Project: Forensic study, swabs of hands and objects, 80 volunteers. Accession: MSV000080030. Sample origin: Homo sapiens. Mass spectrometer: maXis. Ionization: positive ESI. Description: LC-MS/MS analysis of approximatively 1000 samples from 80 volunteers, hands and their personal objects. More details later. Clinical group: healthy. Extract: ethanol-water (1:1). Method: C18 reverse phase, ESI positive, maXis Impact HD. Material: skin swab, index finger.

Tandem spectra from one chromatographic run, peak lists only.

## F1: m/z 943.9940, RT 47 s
[85.9586 / 840, 197.0323 / 666, 210.0396 / 653, 264.9592 / 600, 265.0304 / 533, 373.1216 / 840, 431.1617 / 560, 442.9432 / 973, 489.0734 / 1000, 513.9660 / 600, 515.0842 / 493, 519.9910 / 453, 524.0742 / 547, 546.0806 / 533, 565.9546 / 573, 597.1114 / 666, 651.0349 / 653, 651.9634 / 467, 673.6778 / 533, 681.4965 / 973, 694.0815 / 507, 700.0068 / 640, 720.5516 / 627, 788.9249 / 747, 802.5062 / 493, 816.8054 / 440, 891.1094 / 440, 940.9760 / 560]

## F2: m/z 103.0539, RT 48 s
[102.1228 / 195, 103.0539 / 1000]

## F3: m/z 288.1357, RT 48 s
[111.1181 / 160, 120.0798 / 326, 123.0549 / 110, 129.1000 / 168, 141.0653 / 146, 156.9908 / 188, 166.0818 / 1000, 166.9988 / 122, 167.0872 / 174, 184.1491 / 149, 187.1311 / 168, 200.0909 / 141, 203.0232 / 119, 203.0543 / 146, 206.0224 / 149, 210.1142 / 122, 210.8929 / 119, 217.0750 / 99, 242.0124 / 182, 259.0480 / 102, 260.9102 / 119, 263.0402 / 138, 264.0286 / 113, 270.1483 / 116, 272.1486 / 166, 272.9852 / 157, 273.1330 / 88, 288.1373 / 135]

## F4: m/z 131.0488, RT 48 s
[84.0506 / 453, 86.0470 / 335, 86.0974 / 1000, 95.0830 / 397, 97.0273 / 354, 100.0145 / 304, 103.0574 / 733, 110.0201 / 410, 113.0642 / 541, 113.9634 / 795, 114.0556 / 360, 114.1023 / 174, 131.0486 / 739]

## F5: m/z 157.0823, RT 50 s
[97.0076 / 285, 110.0700 / 285, 112.0939 / 366, 112.9922 / 264, 113.9791 / 251, 115.0768 / 77, 123.0757 / 187, 137.0331 / 255, 139.0698 / 323, 139.1120 / 221, 140.0702 / 226, 142.0629 / 119, 157.0831 / 1000]

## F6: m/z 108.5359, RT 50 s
[90.9497 / 1000, 93.0585 / 773, 97.9930 / 833, 99.9786 / 167]

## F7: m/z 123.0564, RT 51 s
[77.0165 / 35, 79.0161 / 62, 88.0239 / 50, 88.9025 / 20, 91.0238 / 44, 91.8677 / 39, 92.0964 / 31, 97.0272 / 16, 104.9647 / 55, 105.0258 / 66, 105.0404 / 69, 105.0686 / 31, 106.8714 / 33, 109.0401 / 50, 111.0380 / 78, 112.8972 / 8, 123.0567 / 1000]

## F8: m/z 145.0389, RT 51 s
[99.0803 / 782, 105.0075 / 766, 105.0462 / 859, 118.0579 / 953, 123.0206 / 360, 125.9854 / 859, 127.0661 / 719, 145.0377 / 1000]

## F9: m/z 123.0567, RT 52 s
[78.9175 / 82, 79.0138 / 116, 79.0270 / 154, 88.0239 / 155, 91.0243 / 120, 91.1186 / 50, 97.0316 / 146, 98.0305 / 136, 100.0340 / 96, 101.9321 / 52, 102.0325 / 184, 104.0098 / 70, 104.0726 / 32, 105.0687 / 127, 105.9262 / 116, 106.9476 / 96, 111.0358 / 109, 111.9888 / 84, 120.0447 / 105, 123.0552 / 1000]

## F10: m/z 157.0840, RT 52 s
[95.9728 / 149, 97.0645 / 85, 106.9922 / 185, 112.0869 / 307, 113.1171 / 40, 114.0471 / 192, 114.9581 / 158, 123.0802 / 122, 129.0526 / 192, 139.1168 / 179, 157.0824 / 1000]

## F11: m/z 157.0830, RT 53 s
[88.9101 / 138, 93.0682 / 85, 98.8727 / 122, 102.0948 / 120, 110.0693 / 164, 111.0831 / 161, 112.0860 / 217, 113.0812 / 138, 115.0876 / 97, 129.0955 / 88, 131.9685 / 141, 134.0202 / 106, 138.0311 / 161, 139.9622 / 94, 141.0863 / 141, 143.0338 / 99, 146.9618 / 111, 157.0827 / 1000]

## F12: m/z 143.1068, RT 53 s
[84.9599 / 820, 97.1001 / 466, 102.0125 / 459, 107.0998 / 496, 115.0706 / 203, 124.0415 / 361, 125.0580 / 391, 125.0999 / 1000, 125.9866 / 406]

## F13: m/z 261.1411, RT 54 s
[102.0526 / 315, 126.9789 / 523, 130.0504 / 377, 131.0612 / 423, 131.1090 / 346, 132.1033 / 961, 150.0553 / 461, 155.0219 / 584, 166.0856 / 438, 168.0563 / 461, 173.0563 / 400, 178.0102 / 477, 180.0156 / 492, 185.0107 / 485, 189.1544 / 323, 191.9423 / 354, 199.1332 / 438, 216.0132 / 362, 219.0182 / 346, 225.1026 / 323, 242.1454 / 338, 243.0341 / 408, 243.1302 / 800, 243.1525 / 385, 244.0795 / 331, 244.1259 / 377, 245.0898 / 423, 261.1441 / 1000]

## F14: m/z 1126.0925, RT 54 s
[143.0719 / 148, 146.0547 / 145, 157.0781 / 184, 159.8658 / 184, 170.0698 / 139, 174.0882 / 190, 188.0683 / 1000, 189.0710 / 169, 201.1102 / 184, 203.1312 / 211, 204.1203 / 157, 205.0935 / 773, 206.0897 / 347, 211.0691 / 175, 228.1221 / 202, 349.2328 / 181, 442.0352 / 157, 685.4974 / 178, 689.1559 / 163, 717.6615 / 196, 749.8878 / 145, 782.9219 / 257, 821.9825 / 148, 834.9651 / 157, 922.0055 / 390, 923.0262 / 242, 943.9881 / 181, 1062.4409 / 160]

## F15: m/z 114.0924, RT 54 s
[101.0630 / 115, 114.0914 / 1000]

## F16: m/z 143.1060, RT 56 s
[84.9586 / 478, 84.9770 / 345, 85.0668 / 256, 97.9929 / 227, 111.0335 / 305, 119.0339 / 379, 125.0573 / 251, 125.0997 / 315, 125.9883 / 187, 128.9666 / 261, 129.0456 / 286, 131.0222 / 350, 132.0527 / 212, 143.1027 / 1000]

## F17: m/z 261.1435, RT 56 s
[86.0911 / 457, 106.0468 / 434, 115.0810 / 403, 116.0319 / 380, 129.0614 / 333, 132.1034 / 442, 132.1078 / 504, 144.9993 / 388, 154.9573 / 364, 167.0730 / 527, 181.9247 / 372, 187.0166 / 295, 188.0865 / 302, 197.1235 / 426, 198.1103 / 403, 199.0571 / 341, 199.1020 / 636, 207.1449 / 380, 219.0561 / 248, 222.8946 / 233, 225.0664 / 566, 226.1622 / 380, 234.0778 / 295, 234.9454 / 496, 238.0544 / 310, 243.1310 / 1000, 244.1245 / 388, 245.1891 / 403]

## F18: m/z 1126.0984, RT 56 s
[133.0781 / 121, 140.0701 / 91, 158.0584 / 91, 172.7998 / 158, 188.0683 / 625, 189.0712 / 420, 190.0765 / 94, 199.1020 / 96, 203.1180 / 85, 203.1389 / 189, 205.0971 / 1000, 206.0936 / 191, 207.0963 / 91, 208.0643 / 91, 209.0835 / 137, 409.9673 / 119, 523.9451 / 114, 545.8931 / 110, 545.9627 / 112, 684.1019 / 102, 725.5954 / 150, 789.9612 / 98, 922.0026 / 239, 922.0953 / 102, 922.9647 / 121, 923.0126 / 91, 923.0655 / 102, 924.0214 / 127]

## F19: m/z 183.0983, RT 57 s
[91.0559 / 124, 97.0664 / 128, 97.9698 / 309, 102.0866 / 117, 113.9609 / 113, 118.9408 / 122, 119.0470 / 124, 124.0901 / 149, 125.0610 / 111, 125.9817 / 100, 126.0576 / 113, 126.9698 / 122, 131.9695 / 102, 136.0784 / 107, 137.0774 / 121, 140.9690 / 145, 141.8640 / 105, 141.9563 / 431, 142.9584 / 205, 144.0007 / 104, 155.0637 / 139, 156.1326 / 121, 159.9664 / 301, 161.0365 / 111, 162.0081 / 211, 165.0852 / 109, 173.0797 / 121, 183.0960 / 1000]

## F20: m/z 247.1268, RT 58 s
[110.0263 / 301, 112.0771 / 184, 113.9685 / 291, 128.9893 / 68, 129.9211 / 219, 132.1064 / 277, 143.1050 / 252, 159.0022 / 180, 160.0139 / 180, 173.0117 / 369, 185.0862 / 257, 188.0812 / 272, 189.0749 / 219, 191.0563 / 311, 193.9606 / 364, 194.1655 / 248, 201.1173 / 296, 204.0979 / 267, 206.1307 / 257, 212.0954 / 267, 219.1769 / 296, 219.9811 / 78, 225.9712 / 238, 227.0722 / 194, 228.1248 / 199, 229.1257 / 233, 247.1302 / 1000]

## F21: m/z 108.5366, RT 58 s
[86.0101 / 189, 97.5174 / 247, 98.5109 / 1000, 98.6060 / 105, 100.2711 / 182]

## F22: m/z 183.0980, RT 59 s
[90.9479 / 143, 97.9704 / 453, 110.9750 / 192, 111.0839 / 118, 113.9632 / 237, 125.0599 / 123, 128.9306 / 121, 139.0676 / 138, 139.1145 / 181, 140.9682 / 121, 141.0909 / 130, 141.9597 / 438, 143.9601 / 109, 143.9959 / 167, 147.0436 / 143, 153.0613 / 123, 156.1327 / 118, 158.9697 / 228, 159.9690 / 344, 164.0474 / 152, 165.0490 / 134, 165.0931 / 342, 167.0065 / 114, 173.0484 / 125, 177.9794 / 223, 178.0261 / 132, 178.9928 / 127, 183.0994 / 1000]

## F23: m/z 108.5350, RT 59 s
[87.0104 / 1000, 87.0920 / 98, 95.0268 / 634, 105.0137 / 518]

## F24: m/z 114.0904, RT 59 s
[84.0506 / 177, 114.0905 / 1000]

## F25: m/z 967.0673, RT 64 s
[252.0603 / 135, 321.9197 / 151, 350.8658 / 192, 351.2047 / 188, 353.2081 / 159, 362.9166 / 188, 407.9463 / 229, 431.9600 / 237, 459.1159 / 159, 478.0183 / 208, 507.5189 / 269, 541.9491 / 167, 623.0046 / 139, 639.9336 / 233, 651.0801 / 163, 656.2642 / 204, 663.1110 / 220, 677.9667 / 139, 692.5370 / 233, 704.7902 / 184, 742.6332 / 212, 778.0852 / 184, 790.9470 / 147, 790.9861 / 347, 817.1118 / 192, 921.9977 / 1000, 923.0233 / 375, 927.3718 / 192]

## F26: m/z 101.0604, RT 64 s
[79.0173 / 586, 85.0359 / 173, 87.9401 / 138, 88.0053 / 193, 88.0231 / 1000, 88.0430 / 268, 97.0313 / 260, 101.0571 / 209]

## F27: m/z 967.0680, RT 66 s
[214.0105 / 288, 245.9277 / 254, 250.9188 / 232, 292.9317 / 650, 293.0916 / 277, 367.0404 / 243, 383.9383 / 237, 501.1433 / 254, 556.8819 / 249, 573.9835 / 260, 655.9375 / 249, 660.0679 / 288, 660.9006 / 328, 677.9266 / 260, 677.9866 / 243, 678.9652 / 254, 721.0520 / 260, 724.7131 / 424, 745.0666 / 232, 746.4020 / 266, 790.0101 / 463, 790.9739 / 282, 806.5079 / 311, 818.1566 / 339, 882.5359 / 215, 900.9856 / 322, 921.9993 / 1000, 922.9957 / 384]

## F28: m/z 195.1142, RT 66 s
[89.0564 / 244, 99.0823 / 220, 124.1123 / 354, 135.0947 / 390, 136.0437 / 268, 136.0730 / 341, 139.0793 / 348, 143.9625 / 323, 148.1159 / 91, 149.1775 / 128, 150.0747 / 390, 152.9916 / 281, 156.1997 / 427, 157.0132 / 348, 166.0470 / 421, 167.0809 / 311, 167.9763 / 317, 173.0614 / 427, 177.0116 / 250, 177.0354 / 275, 179.0806 / 287, 180.0769 / 311, 189.8877 / 360, 190.9905 / 341, 195.1111 / 1000]

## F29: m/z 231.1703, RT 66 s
[83.0929 / 917, 86.0949 / 698, 107.0874 / 767, 114.0853 / 739, 118.0882 / 808, 125.0975 / 534, 140.9917 / 959, 143.9982 / 862, 154.9946 / 466, 155.0169 / 192, 166.8523 / 1000, 167.0707 / 862, 171.1005 / 370, 172.1343 / 862, 174.0566 / 534, 176.8979 / 274, 180.0182 / 438, 181.9893 / 466, 185.0430 / 616, 185.1512 / 301, 187.0219 / 685, 197.1045 / 959, 198.0518 / 904, 209.0321 / 575, 215.0733 / 575]

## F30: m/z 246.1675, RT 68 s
[93.0662 / 326, 108.0006 / 511, 109.0983 / 459, 114.0831 / 437, 118.0903 / 341, 126.0888 / 459, 132.0980 / 452, 139.1074 / 474, 143.0385 / 474, 145.0832 / 333, 149.0633 / 444, 153.0210 / 519, 155.1357 / 341, 163.1142 / 430, 169.0214 / 407, 183.0124 / 415, 187.1017 / 319, 189.1232 / 593, 202.1346 / 355, 204.9366 / 400, 205.0675 / 430, 221.0350 / 407, 224.0479 / 422, 227.1681 / 444, 229.1167 / 430, 231.9660 / 415, 235.0767 / 430, 246.1662 / 1000]

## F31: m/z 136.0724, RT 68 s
[89.0620 / 88, 98.0876 / 133, 103.0510 / 106, 110.0221 / 112, 125.0041 / 108, 126.0531 / 124, 133.0210 / 169, 133.0527 / 116, 134.0266 / 110, 136.0730 / 1000]

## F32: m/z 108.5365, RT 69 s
[86.9992 / 139, 88.5094 / 315, 97.5155 / 310, 98.5127 / 1000]

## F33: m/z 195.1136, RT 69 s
[82.0237 / 551, 105.0388 / 771, 123.1155 / 271, 131.0088 / 712, 133.0834 / 559, 136.0718 / 780, 137.0774 / 534, 147.9974 / 407, 156.0284 / 347, 165.0393 / 551, 166.9987 / 644, 169.0447 / 483, 175.0546 / 119, 176.9667 / 161, 178.1030 / 339, 179.0460 / 381, 179.0912 / 398, 195.1122 / 1000]

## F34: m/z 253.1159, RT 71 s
[125.1398 / 703, 135.0809 / 642, 155.9738 / 506, 159.0704 / 827, 166.0753 / 827, 166.0961 / 592, 170.0335 / 370, 185.0160 / 642, 195.0281 / 457, 195.1003 / 864, 207.0079 / 679, 207.0537 / 777, 207.1138 / 814, 210.9882 / 753, 211.0373 / 506, 215.9985 / 1000, 219.1447 / 876, 219.2124 / 642, 219.9960 / 333, 221.0173 / 555, 236.0623 / 395, 237.1142 / 617, 242.1670 / 333, 251.1456 / 370]

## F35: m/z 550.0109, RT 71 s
[115.9602 / 1000, 151.9803 / 455, 184.9539 / 391, 246.9232 / 354, 247.9301 / 455, 253.0362 / 518, 254.1252 / 555, 255.1275 / 364, 279.1151 / 400, 283.0445 / 591, 310.0154 / 391, 326.2639 / 409, 337.1015 / 509, 345.0253 / 509, 353.2563 / 336, 364.0229 / 482, 401.2444 / 400, 407.0630 / 400, 412.0273 / 391, 417.0663 / 418, 507.1647 / 364, 526.9625 / 482, 526.9944 / 464, 527.4823 / 500, 527.9852 / 591, 528.9860 / 509, 531.5220 / 600, 540.0113 / 382]

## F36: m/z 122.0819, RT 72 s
[79.0163 / 326, 84.9551 / 537, 88.0024 / 642, 88.0247 / 737, 89.0226 / 579, 91.0246 / 526, 91.9058 / 463, 93.0470 / 537, 97.0273 / 779, 100.0304 / 631, 100.9590 / 347, 102.0326 / 663, 104.0097 / 516, 104.0239 / 337, 105.0686 / 790, 111.0378 / 1000, 119.0037 / 695, 122.0795 / 842]

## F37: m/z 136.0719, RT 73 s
[92.0507 / 143, 107.0729 / 104, 109.0567 / 153, 114.9638 / 163, 114.9830 / 184, 124.0546 / 153, 126.0464 / 180, 127.8651 / 104, 136.0720 / 1000]

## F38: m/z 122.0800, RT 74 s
[79.0235 / 1000, 88.0238 / 937, 91.0293 / 544, 100.8711 / 317, 109.0359 / 987, 111.0357 / 848, 117.0320 / 848]

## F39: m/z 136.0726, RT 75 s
[90.1232 / 74, 91.0787 / 217, 113.0367 / 338, 114.0344 / 287, 117.0858 / 177, 124.0171 / 272, 133.8269 / 217, 136.0719 / 1000]

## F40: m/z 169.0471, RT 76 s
[86.9566 / 600, 89.0601 / 350, 98.9597 / 325, 122.9722 / 608, 123.0829 / 450, 127.0393 / 433, 131.9981 / 383, 134.9769 / 483, 139.9880 / 517, 146.0642 / 225, 149.9627 / 458, 151.0235 / 375, 162.0599 / 425, 169.0443 / 1000]

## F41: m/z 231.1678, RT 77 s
[86.0974 / 411, 132.1010 / 431, 139.0911 / 363, 143.9984 / 349, 154.9973 / 233, 161.1351 / 431, 163.0256 / 411, 170.0854 / 418, 170.1088 / 445, 175.0548 / 82, 183.9847 / 384, 184.1088 / 343, 185.1135 / 322, 194.1464 / 315, 197.9709 / 116, 212.1623 / 110, 215.0589 / 390, 215.1318 / 425, 231.1675 / 1000]

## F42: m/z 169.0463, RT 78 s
[107.0813 / 188, 113.0938 / 179, 116.9375 / 316, 116.9676 / 252, 121.9647 / 128, 126.0800 / 174, 134.0248 / 138, 139.0489 / 106, 143.1408 / 128, 144.9684 / 271, 146.0355 / 257, 148.0337 / 96, 150.9674 / 206, 151.0529 / 220, 151.0969 / 587, 154.9625 / 234, 158.0812 / 179, 159.0675 / 358, 161.0947 / 133, 167.0374 / 193, 167.0554 / 248, 169.0424 / 1000]

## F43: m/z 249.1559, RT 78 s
[99.1180 / 197, 105.0361 / 154, 114.0917 / 179, 115.0961 / 201, 126.0912 / 141, 134.9377 / 295, 136.0719 / 1000, 163.0255 / 325, 191.0703 / 184, 193.1229 / 265, 205.0022 / 175, 207.0366 / 171, 212.0898 / 137, 212.9998 / 192, 213.1072 / 214, 215.0238 / 278, 221.0276 / 355, 222.0530 / 273, 232.0752 / 184, 249.1567 / 226]

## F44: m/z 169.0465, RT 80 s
[88.9513 / 243, 113.9409 / 373, 115.9400 / 378, 115.9999 / 384, 123.0890 / 333, 125.0596 / 362, 126.0464 / 435, 129.9823 / 384, 140.9752 / 294, 145.9945 / 333, 147.0316 / 299, 148.0408 / 458, 151.0899 / 587, 152.1003 / 237, 154.9896 / 175, 162.0041 / 254, 169.0475 / 1000]

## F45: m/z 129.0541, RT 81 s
[88.9532 / 712, 101.0587 / 939, 111.0105 / 788, 111.0413 / 1000, 111.0566 / 955, 129.0575 / 682]

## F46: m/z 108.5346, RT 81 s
[98.4698 / 165, 98.5129 / 1000, 98.5317 / 275, 98.6770 / 269]

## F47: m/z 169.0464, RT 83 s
[97.9930 / 382, 111.0754 / 743, 121.1055 / 516, 123.9594 / 382, 126.9451 / 1000, 131.9660 / 505, 134.9398 / 485, 139.9832 / 361, 140.0467 / 650, 144.9682 / 505, 151.0967 / 186]

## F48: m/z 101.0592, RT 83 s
[79.0186 / 938, 88.0214 / 1000, 97.0292 / 98, 101.0574 / 621]

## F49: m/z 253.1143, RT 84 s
[85.0394 / 748, 95.0848 / 528, 113.9621 / 374, 120.0817 / 616, 141.0885 / 319, 141.1617 / 506, 143.9600 / 418, 166.0838 / 583, 167.9350 / 1000, 171.1394 / 407, 181.0758 / 429, 189.0776 / 781, 191.0700 / 363, 196.0982 / 638, 202.9578 / 550, 213.9319 / 715, 221.0231 / 627, 221.1354 / 495, 224.9712 / 561, 227.0302 / 473, 231.0314 / 473, 232.0234 / 638, 235.1315 / 759, 238.0730 / 528, 243.1174 / 659]

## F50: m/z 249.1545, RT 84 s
[100.0323 / 438, 103.0469 / 320, 106.9105 / 353, 121.0705 / 333, 136.0730 / 1000, 137.0750 / 980, 137.9632 / 340, 146.0305 / 595, 156.0928 / 301, 176.9745 / 307, 203.0201 / 386, 215.0469 / 209, 225.1352 / 261, 226.1415 / 444, 231.0163 / 229, 239.0494 / 399, 246.0678 / 203, 249.1572 / 294]

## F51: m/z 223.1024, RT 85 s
[109.9345 / 136, 120.0795 / 1000, 141.9540 / 367, 159.9608 / 422, 166.0879 / 354, 169.9841 / 286, 177.1004 / 265, 177.1578 / 259, 178.0020 / 333, 182.0696 / 170, 182.9859 / 442, 191.0316 / 354, 200.9633 / 340, 201.0845 / 109, 201.1550 / 116, 201.2171 / 75, 205.0971 / 435, 206.0964 / 388, 207.0936 / 422, 207.1451 / 463, 218.0893 / 259]
